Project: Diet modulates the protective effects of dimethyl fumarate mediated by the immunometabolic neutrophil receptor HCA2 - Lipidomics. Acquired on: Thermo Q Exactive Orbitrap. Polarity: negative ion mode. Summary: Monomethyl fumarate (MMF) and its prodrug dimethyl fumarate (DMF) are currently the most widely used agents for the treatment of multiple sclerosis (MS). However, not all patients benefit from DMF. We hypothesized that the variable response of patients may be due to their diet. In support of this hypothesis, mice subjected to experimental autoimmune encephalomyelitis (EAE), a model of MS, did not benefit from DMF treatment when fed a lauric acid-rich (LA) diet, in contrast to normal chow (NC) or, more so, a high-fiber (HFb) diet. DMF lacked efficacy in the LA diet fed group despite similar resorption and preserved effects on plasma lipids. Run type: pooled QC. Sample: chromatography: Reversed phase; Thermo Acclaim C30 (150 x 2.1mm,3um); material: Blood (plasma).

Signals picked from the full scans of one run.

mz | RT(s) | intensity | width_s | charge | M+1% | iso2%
1058.556 | 616 | 2.8e5 | 40 | 1 | 61 | 25
1168.514 | 616 | 2.4e5 | 30 | 1 | 63 | -
1626.177 | 616 | 2.1e5 | 28 | 1 | 97 | -
1759.161 | 616 | 2.1e5 | 13 | 1 | 69 | -
1695.161 | 616 | 2.0e5 | 18 | - | - | -
872.604 | 616 | 1.9e5 | 14 | - | - | -
978.567 | 616 | 1.8e5 | 17 | - | - | -
1805.121 | 616 | 1.8e5 | 13 | - | - | -
782.572 | 616 | 1.7e5 | 39 | - | - | -
1953.090 | 616 | 1.1e5 | 13 | - | - | -
833.558 | 616 | 1.0e5 | 13 | - | - | -
817.521 | 616 | 9.8e4 | 23 | - | - | -
1236.501 | 616 | 9.1e4 | 23 | - | - | -
325.184 | 616 | 7.4e4 | 30 | - | - | -
1748.130 | 620 | 4.1e5 | 21 | 1 | 104 | -
1800.144 | 620 | 3.4e5 | 15 | 1 | 58 | -
752.525 | 620 | 3.3e5 | 15 | - | - | -
1650.177 | 620 | 2.2e5 | 18 | 1 | 107 | 72
1042.495 | 620 | 2.2e5 | 20 | - | - | -
1718.165 | 620 | 2.0e5 | 17 | - | - | -
1648.192 | 620 | 1.7e5 | 15 | - | - | -
1826.154 | 620 | 1.7e5 | 21 | - | - | -
1884.105 | 620 | 1.6e5 | 17 | 1 | 118 | 74
1910.117 | 620 | 1.1e5 | 24 | - | - | -
1024.521 | 624 | 5.3e5 | 19 | - | - | -
895.580 | 624 | 2.4e5 | 15 | - | - | -
1789.137 | 624 | 1.8e5 | 24 | - | - | -
1637.156 | 624 | 1.6e5 | 49 | - | - | -
1860.113 | 624 | 1.1e5 | 24 | 1 | 87 | -
1609.195 | 627 | 4.9e5 | 11 | - | - | -
955.554 | 627 | 4.9e5 | 15 | - | - | -
773.535 | 627 | 4.5e5 | 22 | - | - | -
844.596 | 627 | 3.5e5 | 28 | - | - | -
1562.134 | 627 | 3.0e5 | 31 | 1 | 72 | -
1611.191 | 627 | 2.4e5 | 21 | - | - | -
1746.160 | 627 | 2.4e5 | 21 | - | - | -
1677.183 | 627 | 2.3e5 | 18 | - | - | -
2514.730 | 627 | 2.0e5 | 22 | - | - | -
1697.148 | 627 | 1.0e5 | 19 | - | - | -
1588.148 | 631 | 5.9e5 | 18 | 1 | 89 | -
815.601 | 631 | 5.8e5 | 18 | - | - | -
1008.540 | 631 | 5.4e5 | 24 | 1 | 56 | -
1774.145 | 631 | 4.7e5 | 11 | 1 | 102 | -
864.613 | 631 | 4.3e5 | 22 | 1 | 52 | -
728.561 | 631 | 4.1e5 | 18 | - | - | -
836.582 | 631 | 3.8e5 | 14 | - | - | -
893.536 | 631 | 3.8e5 | 11 | - | - | -
1656.141 | 631 | 2.3e5 | 14 | 1 | 107 | -
1843.135 | 631 | 2.1e5 | 25 | - | - | -
1076.531 | 631 | 1.7e5 | 24 | - | - | -
2422.737 | 631 | 1.4e5 | 22 | - | - | -
2397.730 | 635 | 5.6e5 | 18 | 1 | 133 | -
2297.705 | 635 | 5.5e5 | 11 | 1 | 139 | 107
1586.126 | 635 | 4.9e5 | 11 | - | - | -
2466.725 | 635 | 4.3e5 | 11 | 1 | 58 | -
2366.698 | 635 | 3.6e5 | 14 | 1 | 93 | 62
1603.166 | 635 | 2.2e5 | 18 | 1 | 90 | -
1577.152 | 635 | 1.2e5 | 15 | - | - | -
866.590 | 638 | 6.3e5 | 14 | 1 | 75 | -
1647.148 | 638 | 5.0e5 | 14 | 1 | 62 | 49
1578.164 | 638 | 4.6e5 | 17 | 1 | 66 | -
803.976 | 638 | 3.4e5 | 14 | - | - | -
964.524 | 638 | 2.6e5 | 14 | 1 | 71 | -
1581.139 | 638 | 2.5e5 | 14 | 1 | 103 | -
1103.573 | 638 | 2.0e5 | 14 | - | - | -
281.248 | 638 | 1.8e5 | 14 | - | - | -
1768.114 | 642 | 4.4e5 | 17 | 1 | 105 | 55
821.564 | 642 | 4.4e5 | 21 | - | - | -
1554.122 | 642 | 4.0e5 | 14 | 1 | 79 | 64
886.581 | 642 | 3.9e5 | 17 | - | - | -
2528.676 | 642 | 3.8e5 | 14 | - | - | -
750.542 | 642 | 2.7e5 | 27 | - | - | -
1646.154 | 642 | 2.1e5 | 21 | - | - | -
1622.114 | 642 | 1.9e5 | 17 | - | - | -
1602.164 | 642 | 1.3e5 | 14 | - | - | -
1726.141 | 645 | 6.1e5 | 10 | 1 | 93 | -
2485.707 | 645 | 3.4e5 | 17 | 1 | 158 | -
812.542 | 645 | 2.3e5 | 17 | - | - | -
1794.133 | 645 | 2.0e5 | 34 | - | - | -
2441.722 | 648 | 5.8e5 | 24 | 1 | 122 | -
1750.144 | 648 | 5.7e5 | 30 | 1 | 106 | -
808.550 | 648 | 4.6e5 | 20 | 1 | 68 | -
966.566 | 648 | 4.2e5 | 13 | - | - | -
487.379 | 648 | 3.6e5 | 16 | - | - | -
2510.715 | 648 | 3.5e5 | 24 | - | - | -
1560.121 | 648 | 2.0e5 | 16 | - | - | -
2535.713 | 648 | 1.7e5 | 34 | 1 | 161 | -
1758.187 | 652 | 2.1e5 | 14 | 1 | 97 | -
871.578 | 655 | 5.9e5 | 20 | - | - | -
2491.739 | 655 | 5.7e5 | 17 | 1 | 163 | -
936.597 | 655 | 5.3e5 | 17 | 1 | 53 | -
2517.754 | 655 | 4.9e5 | 17 | 1 | 137 | 104
1610.136 | 655 | 4.8e5 | 14 | 1 | 97 | -
1654.154 | 655 | 3.1e5 | 13 | - | - | -
1656.158 | 655 | 2.3e5 | 13 | 1 | 83 | -
984.554 | 655 | 2.1e5 | 13 | - | - | -
1681.181 | 655 | 1.9e5 | 13 | - | - | -
1689.186 | 655 | 1.9e5 | 30 | - | - | -
1102.772 | 655 | 1.4e5 | 14 | - | - | -
2464.726 | 655 | 1.4e5 | 52 | - | - | -
2521.754 | 655 | 1.4e5 | 13 | - | - | -
2532.730 | 655 | 1.3e5 | 13 | - | - | -
2490.762 | 655 | 1.2e5 | 16 | - | - | -
864.612 | 658 | 5.8e5 | 20 | 1 | 61 | -
2609.737 | 658 | 5.8e5 | 13 | 1 | 156 | 106
2559.723 | 658 | 2.4e5 | 17 | 1 | 125 | -
1722.145 | 658 | 1.9e5 | 13 | - | - | -
1153.586 | 658 | 1.6e5 | 13 | - | - | -
2627.706 | 658 | 1.1e5 | 17 | 1 | 155 | -
1868.144 | 662 | 5.3e5 | 10 | 1 | 98 | -
992.576 | 662 | 4.3e5 | 13 | - | - | -
1059.560 | 662 | 4.2e5 | 10 | - | - | -
1810.115 | 662 | 3.7e5 | 20 | 1 | 103 | 73
1014.538 | 662 | 3.3e5 | 17 | 1 | 50 | -
2679.726 | 662 | 3.2e5 | 13 | 1 | 52 | -
2677.714 | 662 | 2.6e5 | 13 | - | - | -
2620.697 | 662 | 1.6e5 | 13 | 1 | 104 | -
362.166 | 662 | 1.0e5 | 23 | - | - | -
1700.173 | 665 | 5.0e5 | 9 | - | - | -
840.609 | 665 | 2.9e5 | 33 | 1 | 39 | -
2509.734 | 665 | 2.7e5 | 20 | - | - | -
2483.747 | 665 | 2.4e5 | 32 | 1 | 100 | -
2458.738 | 668 | 5.2e5 | 23 | 1 | 143 | -
2527.720 | 668 | 2.4e5 | 19 | 1 | 114 | -
2562.735 | 668 | 2.1e5 | 45 | 1 | 134 | -
1743.144 | 668 | 2.0e5 | 16 | - | - | -
2454.774 | 668 | 1.9e5 | 23 | - | - | -
2445.755 | 668 | 1.9e5 | 19 | - | - | -
830.723 | 671 | 5.5e5 | 12 | - | - | -
1762.116 | 671 | 5.1e5 | 25 | 1 | 85 | 63
2376.753 | 671 | 4.0e5 | 16 | - | - | -
770.645 | 671 | 4.0e5 | 15 | - | - | -
2416.781 | 671 | 2.4e5 | 12 | 1 | 61 | 78
2547.691 | 671 | 1.9e5 | 15 | - | - | -
2549.701 | 671 | 1.9e5 | 15 | - | - | -
404.047 | 671 | 1.8e5 | 12 | - | - | -
266.972 | 671 | 1.6e5 | 12 | - | - | -
2486.746 | 671 | 1.4e5 | 22 | - | - | -
267.314 | 671 | 1.2e5 | 12 | - | - | -
266.981 | 675 | 6.1e5 | 12 | - | - | -
1606.155 | 675 | 4.7e5 | 22 | 1 | 129 | 104
584.525 | 675 | 4.4e5 | 12 | 1 | 38 | -
267.092 | 675 | 4.2e5 | 12 | - | - | -
266.869 | 675 | 4.1e5 | 12 | 3 | 65 | -
1633.181 | 675 | 3.1e5 | 15 | 1 | 72 | -
279.233 | 675 | 2.9e5 | 12 | - | - | -
1528.131 | 675 | 2.7e5 | 19 | - | - | -
1699.188 | 675 | 2.6e5 | 16 | - | - | -
797.597 | 675 | 2.6e5 | 13 | - | - | -
1660.201 | 675 | 2.5e5 | 15 | 1 | 78 | -
2392.747 | 675 | 2.4e5 | 15 | 1 | 109 | 84
960.549 | 675 | 2.4e5 | 25 | - | - | -
1129.592 | 675 | 2.2e5 | 22 | 1 | 76 | -
404.298 | 675 | 2.1e5 | 12 | - | - | -
274.535 | 675 | 1.7e5 | 15 | - | - | -
699.496 | 675 | 1.6e5 | 15 | - | - | -
274.646 | 675 | 1.4e5 | 15 | - | - | -
862.597 | 678 | 6.0e5 | 20 | - | - | -
850.562 | 678 | 6.0e5 | 20 | 1 | 51 | -
1746.142 | 678 | 1.4e5 | 20 | 1 | 124 | -
758.538 | 681 | 3.5e5 | 16 | - | - | -
838.557 | 681 | 2.5e5 | 32 | 1 | 42 | -
1830.103 | 681 | 2.3e5 | 25 | 1 | 108 | 70
1701.164 | 681 | 2.1e5 | 32 | 1 | 61 | -
1649.158 | 684 | 4.1e5 | 13 | 1 | 97 | -
1689.105 | 684 | 4.0e5 | 13 | 1 | 51 | -
2605.723 | 684 | 3.8e5 | 16 | 1 | 142 | -
792.557 | 684 | 2.5e5 | 16 | - | - | -
1391.925 | 684 | 2.1e5 | 13 | 1 | 125 | -
1767.180 | 684 | 1.2e5 | 13 | - | - | -
1770.148 | 684 | 9.3e4 | 16 | - | - | -
842.593 | 687 | 5.8e5 | 16 | 1 | 54 | -
1888.133 | 687 | 4.5e5 | 19 | 1 | 94 | 65
931.553 | 687 | 4.3e5 | 16 | 1 | 62 | -
902.517 | 687 | 4.0e5 | 13 | 1 | 47 | -
888.551 | 687 | 2.2e5 | 19 | - | - | -
2673.711 | 687 | 2.2e5 | 13 | 1 | 120 | -
1718.148 | 687 | 1.9e5 | 13 | - | - | -
1777.162 | 687 | 1.9e5 | 16 | - | - | -
915.572 | 687 | 1.7e5 | 22 | - | - | -
902.554 | 687 | 1.6e5 | 13 | - | - | -
1757.092 | 687 | 1.5e5 | 13 | - | - | -
784.553 | 687 | 1.5e5 | 16 | - | - | -
1744.137 | 687 | 9.9e4 | 16 | - | - | -
1845.146 | 687 | 9.8e4 | 19 | - | - | -
1837.132 | 687 | 8.9e4 | 13 | - | - | -
2741.687 | 687 | 8.9e4 | 16 | 1 | 135 | -
1265.565 | 687 | 8.3e4 | 13 | - | - | -
1197.582 | 687 | 8.2e4 | 16 | - | - | -
854.647 | 691 | 3.9e5 | 19 | - | - | -
1044.513 | 691 | 3.8e5 | 34 | 1 | 55 | -
1112.500 | 691 | 3.2e5 | 19 | 1 | 48 | -
1956.123 | 691 | 2.3e5 | 16 | 1 | 110 | 64
980.585 | 691 | 2.1e5 | 22 | 1 | 62 | -
1048.570 | 691 | 1.8e5 | 19 | 1 | 53 | -
1180.484 | 691 | 1.6e5 | 19 | 1 | 62 | -
921.634 | 691 | 1.3e5 | 13 | - | - | -
793.622 | 691 | 1.2e5 | 16 | - | - | -
1028.540 | 691 | 1.2e5 | 41 | - | - | -
983.559 | 691 | 1.2e5 | 52 | - | - | -
